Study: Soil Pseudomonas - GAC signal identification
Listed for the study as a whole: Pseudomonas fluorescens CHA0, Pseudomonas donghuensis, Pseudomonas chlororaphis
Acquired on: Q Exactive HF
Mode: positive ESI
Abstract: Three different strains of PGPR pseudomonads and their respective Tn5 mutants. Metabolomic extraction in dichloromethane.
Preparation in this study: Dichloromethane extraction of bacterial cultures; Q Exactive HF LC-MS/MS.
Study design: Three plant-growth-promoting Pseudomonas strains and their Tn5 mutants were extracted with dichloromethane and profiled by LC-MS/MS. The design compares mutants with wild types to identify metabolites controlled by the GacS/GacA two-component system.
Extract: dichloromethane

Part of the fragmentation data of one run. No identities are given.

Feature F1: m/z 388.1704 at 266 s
62.9823:13.26
174.0141:19.86
174.9971:6.68
192.0242:100.00
225.0160:3.53
328.8111:2.51
365.1195:2.45
388.1716:6.17

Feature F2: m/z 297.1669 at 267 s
73.0473:11.16
91.0582:22.14
127.0366:18.51
133.0649:100.00
225.0006:5.57
225.0415:7.31
266.9991:20.52
281.0495:12.35
283.0304:48.78
297.1667:46.29

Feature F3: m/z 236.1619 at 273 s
55.9349:7.06
57.0705:8.04
213.9230:10.16
236.1613:100.00

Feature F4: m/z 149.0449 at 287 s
50.0110:10.84
73.0471:33.52
75.0268:28.65
91.0581:100.00
93.0367:44.75
121.0286:46.49
149.0451:44.29

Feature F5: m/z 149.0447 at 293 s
65.0390:21.22
73.0475:63.17
75.0266:29.87
82.0987:11.69
91.0579:100.00
93.0371:58.95
121.0291:66.40
121.0377:19.03
130.9395:13.33
149.0443:68.43

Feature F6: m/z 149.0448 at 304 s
65.0390:14.27
73.0472:36.84
75.0267:23.56
91.0578:100.00
93.0373:55.22
121.0283:57.61
121.0387:19.25
149.0447:51.17

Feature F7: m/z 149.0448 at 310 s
57.9495:11.07
59.0420:9.92
73.0474:27.71
75.0266:22.17
91.0576:100.00
93.0373:51.69
93.0539:9.81
93.0702:12.62
121.0284:43.20
149.0442:49.94

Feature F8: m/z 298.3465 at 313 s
50.9125:2.57
57.0706:4.55
74.0969:15.06
225.0063:3.32
230.2477:2.62
284.0298:5.46
294.7500:3.00
298.3462:100.00

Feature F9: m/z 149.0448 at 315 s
54.0543:9.18
65.0392:17.72
73.0472:31.36
75.0267:18.31
91.0578:100.00
93.0366:42.52
121.0284:47.80
149.0446:31.81

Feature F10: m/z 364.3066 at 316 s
68.0412:5.44
167.0800:100.00
204.2117:6.13
225.0096:8.06
307.2833:20.54
364.3075:51.03

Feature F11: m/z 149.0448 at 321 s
65.0392:19.86
73.0475:36.43
75.0264:27.71
91.0578:100.00
93.0370:36.82
93.0702:18.02
121.0285:77.56
121.0380:21.66
149.0446:48.96

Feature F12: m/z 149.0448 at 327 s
65.0393:23.08
73.0473:41.28
75.0270:28.06
75.0321:12.06
91.0579:100.00
93.0369:43.43
121.0288:59.78
121.0388:15.53
146.1191:12.19
149.0447:44.87

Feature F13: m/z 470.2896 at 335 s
57.0705:10.42
74.0969:100.00
119.0856:10.44

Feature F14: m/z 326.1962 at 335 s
137.0083:2.22
153.0033:9.52
155.0188:19.46
171.0137:100.00
219.0866:4.25
221.1022:12.19
237.0970:37.45
303.1801:21.04

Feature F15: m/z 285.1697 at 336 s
153.0032:8.67
155.0188:21.02
171.0137:100.00
221.1021:6.20
237.0970:18.75

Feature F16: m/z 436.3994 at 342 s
57.0706:12.85
74.0970:100.00
214.2518:7.07
223.1333:10.27
234.9861:7.09
300.0985:7.21
303.3048:6.95
303.3387:8.03
322.0548:7.33

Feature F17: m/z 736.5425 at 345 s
57.0705:13.68
74.0969:100.00
327.0755:2.59
383.1384:3.69
439.2029:5.71
495.2649:10.28
551.3296:4.22
607.3848:2.80

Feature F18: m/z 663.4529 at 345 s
55.0283:3.92
57.0706:26.98
224.0712:3.66
251.0454:3.85
327.0775:38.87
383.1404:50.88
439.2029:59.67
495.2651:100.00
551.3279:40.65
607.3893:8.61

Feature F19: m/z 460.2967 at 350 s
57.0704:22.19
74.0969:100.00
129.0018:5.14
225.0380:10.03
275.0831:29.00
331.1448:37.06
387.2085:6.36
409.9207:5.88

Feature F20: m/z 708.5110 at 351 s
57.0705:21.41
303.3361:5.29
327.0775:19.92
340.3182:6.68
383.1407:44.60
439.2032:73.68
495.2653:100.00
551.3266:58.25
607.3895:34.03
663.4473:8.43

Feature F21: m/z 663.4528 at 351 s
55.0280:3.70
57.0705:25.10
251.0466:3.86
327.0776:41.65
383.1401:48.83
439.2027:62.21
495.2652:100.00
551.3273:38.92
607.3929:7.75

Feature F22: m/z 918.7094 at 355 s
67.0929:2.44
227.1196:2.54
327.0786:18.63
383.1401:34.86
439.2032:50.15
495.2656:100.00
551.3282:60.79
588.4807:2.83
607.3907:29.13
663.4467:8.03

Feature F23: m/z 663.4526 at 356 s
55.0279:3.50
57.0705:25.88
147.1167:2.18
251.0464:3.45
327.0775:43.31
383.1400:54.05
439.2026:67.53
495.2650:100.00
551.3276:35.79
607.3898:8.11

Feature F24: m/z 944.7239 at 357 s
251.0462:2.03
327.0774:25.29
383.1398:45.34
439.2024:64.79
495.2648:100.00
551.3274:51.22
607.3901:27.25
663.4523:5.18

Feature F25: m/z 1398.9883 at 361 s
225.0483:6.42
327.0767:10.72
361.4393:3.80
383.1415:24.85
439.2027:53.37
495.2654:100.00
551.3262:41.77
607.3883:45.92
663.4544:28.54
736.5396:4.54

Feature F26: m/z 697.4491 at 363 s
89.0602:4.85
225.0491:2.52
309.2771:12.79
310.2817:11.91
319.1834:2.25
336.8748:2.22
432.4534:2.65
469.3643:3.34
610.5955:2.44
697.4490:100.00

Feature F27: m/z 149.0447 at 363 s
65.0391:38.17
67.9285:30.18
73.0472:53.53
81.0704:39.61
91.0575:88.20
93.0706:39.03
113.8485:29.07
121.0285:100.00

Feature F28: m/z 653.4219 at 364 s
219.9092:12.32
219.9353:18.26
309.2782:27.10
310.2808:45.48
389.0321:6.09
447.8423:6.31
653.4259:100.00

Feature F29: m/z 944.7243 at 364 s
327.0775:19.81
383.1400:36.96
439.2025:57.91
495.2650:100.00
551.3280:50.78
607.3901:24.21
663.4521:5.00

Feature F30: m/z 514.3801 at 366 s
57.0705:4.67
74.0969:32.89
253.1334:3.72
329.1667:16.42
385.2291:100.00
441.2918:45.90

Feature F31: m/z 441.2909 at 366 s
57.0705:11.71
185.0710:8.81
186.0735:6.41
219.0998:4.57
219.1255:6.34
253.1362:11.34
329.1276:3.49
329.1661:28.81
385.2293:100.00
441.2908:15.41

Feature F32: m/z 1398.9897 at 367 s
383.1404:28.03
439.2025:51.42
495.2651:100.00
496.2685:46.09
551.3273:45.00
552.3301:28.98
607.3914:43.33
608.3942:28.69
663.4521:29.42
664.4540:29.03

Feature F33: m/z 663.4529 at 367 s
55.0281:4.01
57.0705:28.37
147.1165:2.22
251.0462:3.95
327.0774:44.95
383.1398:54.49
439.2024:70.07
495.2647:100.00
551.3274:34.03
607.3903:6.99

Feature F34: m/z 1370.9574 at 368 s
327.0772:13.60
383.1400:35.16
439.2025:60.30
495.2649:100.00
551.3274:52.34
607.3897:50.93
663.4531:33.23

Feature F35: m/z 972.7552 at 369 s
327.0775:19.12
383.1400:36.11
439.2027:55.52
495.2652:100.00
551.3276:59.23
607.3903:30.57
663.4531:6.41

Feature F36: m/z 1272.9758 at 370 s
130.0649:4.02
144.0806:3.07
158.0839:2.99
159.0915:13.77
219.0055:2.99
228.2319:14.72
408.4555:29.17
424.4503:100.00
463.4612:4.88
610.5289:11.27

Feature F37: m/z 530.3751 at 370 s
57.0705:7.27
74.0969:100.00
289.0971:2.76
345.1613:12.03
401.2234:29.98
457.2840:6.01

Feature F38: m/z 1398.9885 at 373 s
327.0773:12.19
383.1401:31.01
439.2029:52.98
495.1813:2.68
495.2653:100.00
495.3504:2.80
551.3278:53.17
607.2800:3.09
607.3901:53.27
663.4535:41.50

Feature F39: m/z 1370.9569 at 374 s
327.0774:12.38
383.1400:27.29
439.2025:54.98
495.2650:100.00
551.3278:54.69
551.4255:2.17
607.3901:54.15
663.4527:29.76

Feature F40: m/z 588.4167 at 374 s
57.0705:11.54
74.0969:100.00
291.0778:3.81
347.1406:6.82
403.2022:11.44
459.2648:6.71
515.3290:2.38

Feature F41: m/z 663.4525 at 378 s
55.0278:3.58
57.0705:24.56
147.1171:2.10
251.0461:3.54
327.0774:42.38
383.1399:51.90
439.2025:64.45
495.2649:100.00
551.3275:37.92
607.3903:8.42

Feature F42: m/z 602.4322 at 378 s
57.0705:10.13
74.0969:100.00
137.0446:2.25
211.0518:3.72
220.0001:8.00
305.0933:3.15
361.1543:9.86
417.2188:17.93
473.2826:9.00
529.3403:2.23

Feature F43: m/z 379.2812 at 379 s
76.0245:6.60
162.0081:5.57
192.0424:6.03
220.1824:26.44
267.1552:13.26
379.2797:100.00

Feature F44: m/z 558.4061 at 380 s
57.0704:11.44
74.0969:100.00
303.3294:3.19
317.1291:5.22
373.1904:8.92
429.2549:18.07
485.3142:5.07

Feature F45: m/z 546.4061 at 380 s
57.0705:11.05
74.0969:100.00
249.0671:4.02
305.1292:8.18
361.1921:19.07
417.2544:8.84
473.3178:3.20

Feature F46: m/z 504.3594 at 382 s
57.0704:15.56
225.0552:5.51
235.0516:50.20
276.1013:3.45
291.0804:6.02
291.1140:68.70
315.2105:3.62
347.1768:100.00
403.2383:26.49
459.2991:6.70

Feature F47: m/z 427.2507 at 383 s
197.0111:20.08
213.0063:37.79
214.9856:58.30
229.0011:100.00
232.9962:28.32
247.0116:33.42
265.0742:24.10
281.0681:20.29
297.0637:19.48
427.2506:50.29

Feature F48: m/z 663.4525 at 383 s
55.0281:3.74
57.0705:21.78
251.0474:2.90
307.1089:2.30
327.0777:34.06
383.1399:46.85
439.2025:60.01
495.2651:100.00
551.3270:39.79
607.3907:9.78

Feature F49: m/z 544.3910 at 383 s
57.0680:2.73
57.0703:13.22
170.0226:2.62
219.0175:14.44
275.0832:7.86
303.3283:3.91
331.1448:38.31
387.2073:52.20
443.2701:100.00
499.3305:25.24

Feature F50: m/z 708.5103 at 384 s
55.0281:4.57
57.0705:20.30
303.3367:9.17
327.0769:19.98
383.1409:43.82
439.2031:68.80
495.2654:100.00
551.3279:74.02
607.3904:42.11
663.4484:6.95

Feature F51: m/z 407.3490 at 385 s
52.0175:5.09
83.0109:17.60
108.0944:4.84
116.0276:5.44
129.9630:5.76
219.2404:33.15
303.3023:6.27
347.3245:10.14
407.3497:100.00

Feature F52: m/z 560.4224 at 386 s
57.0705:12.82
74.0970:100.00
263.0834:7.50
319.1455:14.14
375.2082:34.67
431.2705:14.18
487.3314:5.19

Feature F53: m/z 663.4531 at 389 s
55.0284:4.40
57.0705:25.10
327.0774:35.77
383.1400:47.29
439.2018:60.01
477.4838:8.94
495.2646:100.00
551.3280:44.46
607.3837:6.92
663.4554:4.94

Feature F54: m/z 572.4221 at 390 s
57.0705:12.95
74.0969:100.00
145.8300:5.49
151.0198:5.77
223.8812:9.23
331.1458:10.39
387.2070:18.96
443.2708:28.44
499.3302:28.20

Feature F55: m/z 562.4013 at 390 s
57.0705:12.37
74.0969:100.00
220.1414:8.49
227.0832:2.24
283.1457:3.49
321.1255:2.02
368.3575:2.36
377.1869:12.18
433.2491:35.42
489.3108:16.54

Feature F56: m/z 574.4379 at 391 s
57.0705:14.17
74.0969:100.00
220.1717:2.70
277.0983:8.45
333.1606:22.09
389.1675:2.14
389.2236:41.24
445.2868:12.83
501.3478:7.30

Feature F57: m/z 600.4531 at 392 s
57.0705:13.76
74.0969:100.00
220.1439:4.74
303.1134:4.04
303.3288:2.07
359.1760:13.90
415.2390:28.32
471.3010:49.32
527.3608:12.01

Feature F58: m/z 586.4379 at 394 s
57.0705:12.52
74.0969:100.00
219.0526:9.25
289.0992:5.79
345.1604:16.48
401.2240:21.22
457.2852:22.67
513.3495:10.75

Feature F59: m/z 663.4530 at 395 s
57.0705:23.96
200.2090:6.19
303.3335:8.39
327.0778:41.21
383.1397:53.52
439.2017:77.39
477.4851:6.70
495.2659:100.00
551.3314:34.06
607.3860:6.83

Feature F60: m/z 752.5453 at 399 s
57.0705:11.29
74.0970:100.00
119.0856:56.25
129.0542:2.19
133.0651:8.36
